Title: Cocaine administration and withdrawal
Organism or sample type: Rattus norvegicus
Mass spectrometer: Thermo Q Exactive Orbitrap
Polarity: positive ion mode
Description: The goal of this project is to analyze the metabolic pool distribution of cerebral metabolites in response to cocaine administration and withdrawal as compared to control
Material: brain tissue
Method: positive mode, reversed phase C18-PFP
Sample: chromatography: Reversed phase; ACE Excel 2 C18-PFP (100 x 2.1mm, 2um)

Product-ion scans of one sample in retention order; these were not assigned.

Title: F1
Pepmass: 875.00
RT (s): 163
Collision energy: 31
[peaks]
664.05:0.51 793.52:1.00 817.27:0.52
822.99:0.82 823.63:0.91 829.13:0.38
830.34:0.41 836.43:0.66 853.30:0.44
863.24:0.61
$$$$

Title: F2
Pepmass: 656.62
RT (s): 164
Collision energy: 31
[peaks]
245.05:0.04 563.10:0.04 591.19:0.06
595.59:0.24 623.25:0.10 630.28:0.05
643.07:0.07 643.94:0.08 644.79:1.00
647.43:0.09
$$$$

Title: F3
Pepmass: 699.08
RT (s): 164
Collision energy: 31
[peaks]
529.19:0.07 569.23:0.19 644.78:1.00
652.20:0.23 656.66:0.29 663.74:0.08
669.90:0.07 674.49:0.11 681.72:0.41
687.15:0.16
$$$$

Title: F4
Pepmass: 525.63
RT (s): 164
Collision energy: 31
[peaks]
217.13:0.10 245.05:0.23 416.20:0.06
427.22:0.05 476.75:0.12 483.91:1.00
502.85:0.05 511.53:0.70 514.85:0.23
515.67:0.16
$$$$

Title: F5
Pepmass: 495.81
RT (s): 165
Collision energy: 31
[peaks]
165.18:0.17 242.13:0.10 259.06:0.41
276.07:1.00 277.19:0.24 350.23:0.06
440.89:0.06 449.20:0.11 482.49:0.09
486.84:0.61
$$$$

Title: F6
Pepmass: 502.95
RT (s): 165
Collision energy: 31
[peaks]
177.17:0.26 205.01:0.29 333.17:0.19
447.43:1.00 449.15:0.06 451.79:0.85
484.01:0.13 488.52:0.05 493.85:0.07
494.48:0.05
$$$$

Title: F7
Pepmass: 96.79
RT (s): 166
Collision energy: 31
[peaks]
55.10:0.14 67.12:0.17 69.11:1.00
79.04:0.33 97.03:0.16
$$$$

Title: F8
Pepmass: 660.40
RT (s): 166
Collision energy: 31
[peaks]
259.03:0.08 276.24:0.22 277.19:0.04
550.20:0.05 562.54:0.08 568.69:1.00
605.55:0.06 606.58:0.05 614.53:0.05
648.78:0.22
$$$$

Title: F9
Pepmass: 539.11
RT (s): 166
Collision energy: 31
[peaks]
377.25:1.00
$$$$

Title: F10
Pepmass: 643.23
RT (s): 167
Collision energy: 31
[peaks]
379.17:0.10 450.25:0.12 551.36:0.06
581.02:0.09 586.85:0.79 587.58:0.26
598.49:0.09 618.80:0.06 619.48:1.00
624.15:0.08
$$$$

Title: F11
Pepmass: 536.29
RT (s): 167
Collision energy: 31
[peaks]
495.49:0.08 515.08:1.00 518.15:0.11
522.57:0.66 527.02:0.42
$$$$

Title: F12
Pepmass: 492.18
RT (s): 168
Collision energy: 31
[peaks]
165.09:0.16 242.10:0.10 259.07:0.31
276.10:1.00 277.20:0.13 450.80:0.09
474.66:0.08 479.03:0.09 482.57:0.07
483.25:0.38
$$$$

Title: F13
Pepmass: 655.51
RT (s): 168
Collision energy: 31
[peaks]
259.12:0.09 276.09:0.27 557.94:0.10
563.36:0.07 564.14:1.00 591.97:0.19
597.99:0.11 630.07:0.11 643.94:0.21
644.70:0.11
$$$$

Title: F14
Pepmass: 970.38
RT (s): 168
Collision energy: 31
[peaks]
925.97:0.40 929.74:0.69 930.59:0.24
938.17:0.31 940.39:0.85 943.53:0.39
944.17:1.00 947.24:0.28 957.52:0.42
959.37:0.29
$$$$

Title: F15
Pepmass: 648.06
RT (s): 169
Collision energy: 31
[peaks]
242.02:0.04 259.10:0.11 276.10:0.29
277.13:0.04 531.49:0.06 556.33:1.00
599.23:0.09 599.91:0.07 622.81:0.09
636.34:0.23
$$$$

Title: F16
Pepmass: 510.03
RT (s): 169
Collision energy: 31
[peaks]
177.15:0.30 205.09:0.30 333.07:0.20
449.28:0.08 450.24:0.05 454.47:1.00
458.79:0.86 459.79:0.05 493.18:0.08
501.07:0.20
$$$$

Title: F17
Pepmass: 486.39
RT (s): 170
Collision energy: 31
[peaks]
165.21:0.19 242.20:0.12 259.09:0.36
276.11:1.00 277.06:0.17 437.97:0.07
440.89:0.06 445.21:0.07 467.57:0.14
477.81:0.20
$$$$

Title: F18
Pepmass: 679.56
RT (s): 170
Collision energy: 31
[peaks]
333.20:0.13 550.08:0.27 568.69:0.40
599.72:0.22 605.31:1.00 605.97:0.91
606.98:0.09 611.14:0.20 633.73:0.17
667.73:0.26
$$$$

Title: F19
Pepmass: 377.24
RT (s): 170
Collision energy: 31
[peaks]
243.12:1.00 244.14:0.13 359.17:0.14
360.23:0.03
$$$$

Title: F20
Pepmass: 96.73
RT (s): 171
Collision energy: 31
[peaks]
55.11:0.16 68.32:0.04 69.14:1.00
79.19:0.74
$$$$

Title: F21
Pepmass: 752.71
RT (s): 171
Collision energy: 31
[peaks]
693.61:0.59 706.41:0.33 715.76:0.29
724.63:0.57 733.26:0.30 734.62:0.40
735.51:0.29 736.42:0.31 739.42:1.00
743.50:0.45
$$$$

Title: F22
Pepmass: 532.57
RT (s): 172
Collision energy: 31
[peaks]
492.02:0.07 507.18:0.02 511.52:1.00
514.63:0.06 519.07:0.69 523.47:0.62
$$$$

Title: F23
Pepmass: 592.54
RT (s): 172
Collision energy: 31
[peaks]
217.16:0.07 245.06:0.16 416.15:0.05
526.98:0.06 531.51:0.22 553.10:0.07
559.35:1.00 563.20:0.08 579.23:0.29
583.45:0.33
$$$$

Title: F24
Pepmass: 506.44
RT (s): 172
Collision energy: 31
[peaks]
177.12:0.24 205.02:0.28 333.16:0.14
449.34:0.05 450.95:1.00 455.22:0.81
455.84:0.09 488.24:0.06 495.47:0.05
497.55:0.12
$$$$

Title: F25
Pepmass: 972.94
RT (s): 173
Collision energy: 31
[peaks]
928.63:0.37 929.25:0.38 932.20:0.66
932.83:0.44 943.05:0.38 944.02:0.40
946.51:1.00 947.21:0.62 950.17:0.38
960.51:0.51
$$$$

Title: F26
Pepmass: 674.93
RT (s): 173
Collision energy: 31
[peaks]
333.17:0.12 543.04:0.19 563.92:0.43
594.93:0.37 599.48:0.11 600.62:1.00
601.30:0.93 606.44:0.14 629.02:0.15
662.83:0.33
$$$$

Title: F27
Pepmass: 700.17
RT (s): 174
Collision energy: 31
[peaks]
300.88:0.54 527.98:0.38 557.16:1.00
600.45:0.99 601.47:0.35 643.95:0.33
661.90:0.61 679.98:0.32 685.66:0.58
686.80:0.32
$$$$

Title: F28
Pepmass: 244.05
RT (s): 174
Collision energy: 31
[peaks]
198.01:1.00 226.93:0.07
$$$$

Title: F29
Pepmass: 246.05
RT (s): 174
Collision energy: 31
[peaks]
199.08:0.11 200.01:1.00 201.04:0.07
228.97:0.10
$$$$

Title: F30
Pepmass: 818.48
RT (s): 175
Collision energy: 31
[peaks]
478.23:0.26 559.21:0.37 644.78:0.84
755.74:0.63 764.26:0.25 767.93:0.76
768.62:0.83 793.45:1.00 794.31:0.27
805.07:0.28
$$$$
